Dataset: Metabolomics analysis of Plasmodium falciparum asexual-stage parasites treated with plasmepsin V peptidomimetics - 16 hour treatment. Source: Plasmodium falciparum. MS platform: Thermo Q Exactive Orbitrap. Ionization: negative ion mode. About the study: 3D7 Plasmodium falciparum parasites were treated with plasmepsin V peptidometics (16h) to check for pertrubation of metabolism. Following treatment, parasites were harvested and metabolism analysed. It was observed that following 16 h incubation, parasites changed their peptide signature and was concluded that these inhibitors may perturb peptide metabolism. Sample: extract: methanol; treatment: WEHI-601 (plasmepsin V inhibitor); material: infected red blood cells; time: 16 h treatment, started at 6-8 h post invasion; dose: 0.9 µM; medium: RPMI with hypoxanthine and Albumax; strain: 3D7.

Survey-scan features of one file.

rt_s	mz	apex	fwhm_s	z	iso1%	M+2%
166	96.988	2.9e5	100	-	-	-
213	90.058	3.0e5	4	-	-	-
214	771.520	4.6e5	13	-	-	-
215	773.537	1.1e6	12	-	-	-
215	523.876	8.4e5	15	2	59	-
215	745.503	4.4e5	11	-	-	-
216	856.514	2.1e6	14	-	-	-
216	775.550	8.3e5	25	-	-	-
216	740.501	7.8e5	11	1	35	-
216	360.237	7.1e5	11	1	36	-
216	700.502	5.4e5	13	-	-	-
216	719.467	4.7e5	13	-	-	-
216	769.505	3.3e5	9	1	56	-
216	707.503	3.3e5	9	-	-	-
217	858.527	1.8e6	14	-	-	-
217	466.308	7.2e5	14	-	-	-
217	346.222	6.4e5	10	2	54	-
217	940.495	4.5e5	13	1	66	-
217	332.174	3.8e5	13	-	-	-
217	797.534	3.7e5	10	-	-	-
217	1022.461	3.5e5	8	-	-	-
217	795.519	3.4e5	9	-	-	-
217	714.479	3.2e5	6	1	71	-
217	165.019	2.9e5	10	-	-	-
217	596.473	2.8e5	11	-	-	-
217	860.543	1.1e6	12	-	-	-
217	92.952	4.3e5	12	-	-	-
217	985.751	3.7e5	14	1	59	-
217	778.522	3.7e5	11	-	-	-
217	87.618	3.6e5	6	-	-	-
217	536.882	3.6e5	8	2	46	-
217	939.481	3.5e5	13	-	-	-
217	1011.765	3.4e5	12	-	-	-
217	359.229	3.2e5	7	-	-	-
218	834.530	1.6e7	13	1	55	-
218	836.546	9.5e6	12	1	47	-
218	832.513	6.5e6	15	-	-	-
218	838.562	5.6e6	12	-	-	-
218	723.499	2.0e6	13	1	46	25
218	695.467	1.7e6	14	1	46	-
218	418.776	1.7e6	10	2	33	-
218	747.520	1.4e6	14	-	-	-
218	90.173	1.3e6	12	-	-	-
218	697.482	1.2e6	14	1	45	-
218	403.753	8.8e5	13	2	47	-
218	701.514	8.2e5	15	-	-	-
218	92.728	7.9e5	13	-	-	-
218	807.504	7.8e5	13	-	-	-
218	90.058	7.6e5	12	-	-	-
218	392.761	7.3e5	14	2	51	-
218	721.482	6.6e5	14	1	55	-
218	90.170	3.8e5	13	-	-	-
218	758.500	3.6e5	9	1	72	-
218	720.473	3.3e5	10	-	-	-
218	90.284	3.2e5	9	-	-	-
218	703.459	3.0e5	9	-	-	-
219	810.531	5.2e7	13	1	48	16
219	404.761	1.0e7	13	2	52	-
219	808.516	5.1e6	13	1	57	-
219	416.761	3.0e6	12	2	51	-
219	90.061	2.7e6	12	-	-	-
219	671.467	2.5e6	15	1	42	-
219	417.768	2.1e6	10	2	43	-
219	916.496	1.5e6	14	1	51	22
219	859.534	1.1e6	13	-	-	-
219	824.547	1.1e6	11	1	37	-
219	791.544	5.8e5	16	-	-	-
219	854.498	5.6e5	13	1	66	-
219	347.229	3.9e5	10	-	-	-
219	360.739	3.8e5	9	2	67	-
219	379.753	3.3e5	15	1	39	-
219	92.504	3.2e5	14	-	-	-
219	796.521	3.1e5	12	-	-	-
219	89.837	3.0e5	9	-	-	-
220	788.547	8.9e6	11	1	44	13
220	339.200	6.3e6	14	1	23	-
220	885.553	4.1e6	12	1	49	27
220	786.531	3.7e6	13	1	49	-
220	673.483	3.2e6	13	1	41	15
220	857.520	2.4e6	15	-	-	-
220	393.769	2.0e6	11	2	47	-
220	465.305	1.9e6	15	-	-	-
220	861.551	1.5e6	11	1	52	-
220	699.498	1.4e6	14	-	-	-
220	784.515	1.3e6	11	1	49	-
220	830.499	7.5e5	16	1	52	-
220	883.537	7.1e5	13	1	56	-
220	92.840	4.3e5	12	-	-	-
220	911.567	4.1e5	8	-	-	-
220	87.619	3.9e5	5	-	-	-
220	183.012	3.1e5	6	-	-	-
220	415.753	3.1e5	6	-	-	-
220	645.451	3.0e5	10	-	-	-
220	942.511	3.0e5	10	-	-	-
221	325.184	9.1e6	14	1	20	4
221	833.517	3.9e6	14	-	-	-
221	839.567	2.8e6	12	1	29	-
221	760.516	2.0e6	12	1	32	-
221	782.500	1.8e6	13	1	45	-
221	863.568	1.4e6	12	1	56	24
221	806.499	1.0e6	12	-	-	-
221	717.482	5.8e5	6	-	-	-
221	647.467	4.3e5	15	1	27	-
221	390.745	3.1e5	10	1	43	-
221	881.517	2.8e5	8	-	-	-
222	702.518	4.6e5	12	-	-	-
222	907.536	4.5e5	13	-	-	-
223	311.169	9.3e6	14	1	18	4
223	265.148	6.8e6	12	1	16	5
223	777.518	5.9e5	9	-	-	-
223	938.478	5.0e5	13	-	-	-
224	297.153	2.7e6	11	1	21	-
224	774.543	9.6e5	30	-	-	-
224	283.231	4.6e5	4	-	-	-
224	772.526	3.5e5	16	-	-	-
225	311.296	1.3e6	19	-	-	-
226	329.249	3.9e5	16	-	-	-
227	283.264	6.7e7	17	1	20	2
227	762.514	1.2e6	29	1	75	-
227	297.280	2.8e5	8	-	-	-
227	281.249	9.2e6	17	1	21	-
227	303.233	4.9e5	18	-	-	-
228	269.249	1.8e6	16	1	23	-
228	748.531	1.3e6	28	-	-	-
228	776.561	7.6e5	31	-	-	-
228	767.545	7.4e5	27	1	36	-
228	564.537	4.1e5	16	-	-	-
229	255.233	6.1e7	16	1	18	2
229	279.233	2.9e6	16	1	21	-
229	644.600	2.0e6	19	1	51	-
229	764.522	1.8e6	21	1	40	-
229	248.080	1.3e6	16	2	30	-
229	751.550	1.1e6	28	1	50	-
229	618.584	6.1e5	18	1	43	-
229	305.249	3.1e5	14	-	-	-
229	849.608	3.0e5	24	-	-	-
230	253.217	9.4e5	12	1	20	-
230	241.217	9.2e5	15	-	-	-
230	742.541	8.9e5	29	-	-	-
230	866.559	3.9e5	30	-	-	-
231	227.202	2.0e6	15	1	17	-
231	766.540	1.5e6	28	-	-	-
231	536.505	1.1e6	18	1	40	-
231	277.217	5.1e5	13	1	14	-
231	297.244	3.8e5	13	-	-	-
231	649.632	3.8e5	37	-	-	-
231	840.544	3.2e5	22	-	-	-
231	283.324	2.8e5	7	-	-	-
232	746.513	6.1e5	27	-	-	-
232	778.580	6.1e5	31	1	66	-
232	868.572	3.6e5	28	-	-	-
232	241.072	3.4e5	13	-	-	-
233	646.615	5.6e6	27	-	-	-
233	722.516	1.1e6	27	-	-	-
233	870.590	6.0e5	25	1	47	-
233	845.577	4.9e5	28	-	-	-
233	267.233	3.1e5	16	-	-	-
233	255.183	2.9e5	6	-	-	-
234	750.547	2.4e6	30	-	-	-
234	738.509	2.3e6	29	-	-	-
234	736.489	4.5e5	18	-	-	-
234	741.527	4.4e5	26	-	-	-
234	700.534	3.3e5	24	-	-	-
234	777.569	3.1e5	28	-	-	-
235	716.526	2.4e6	31	1	42	13
235	293.176	2.1e6	16	1	25	-
235	842.559	1.5e6	29	1	52	-
235	846.588	1.2e6	30	1	48	-
235	794.558	8.6e5	28	1	45	-
235	822.581	7.1e5	26	-	-	-
235	749.538	6.8e5	28	-	-	-
235	848.603	6.5e5	28	-	-	-
236	820.572	4.1e6	30	-	-	-
236	818.558	3.6e6	29	1	53	-
236	647.619	2.5e6	27	1	44	-
236	199.170	1.6e6	13	1	15	-
236	844.573	1.2e6	30	-	-	-
236	744.555	5.6e5	27	-	-	-
236	743.544	4.6e5	27	-	-	-
236	926.539	3.5e5	29	-	-	-
237	714.513	1.2e6	27	1	39	-
237	792.545	5.0e5	33	-	-	-
238	821.576	1.8e6	30	-	-	-
238	902.540	5.8e5	29	1	52	-
238	904.555	5.3e5	33	-	-	-
239	620.600	3.7e5	44	1	44	-
242	336.327	7.1e5	34	1	22	-
242	544.268	3.6e5	13	1	31	-
243	873.674	9.7e5	53	1	58	-
243	524.300	3.1e5	16	1	37	-
244	171.139	7.6e5	18	-	-	-
245	205.160	5.2e5	29	-	-	-
246	183.139	3.0e5	13	-	-	-
248	157.123	4.8e6	11	1	10	-
248	763.566	2.0e6	35	-	-	-
250	735.531	3.9e5	22	-	-	-
251	761.547	4.2e5	24	-	-	-
255	764.570	6.9e5	29	-	-	-
255	343.130	3.6e5	15	1	25	-
256	143.108	3.0e6	20	-	-	-
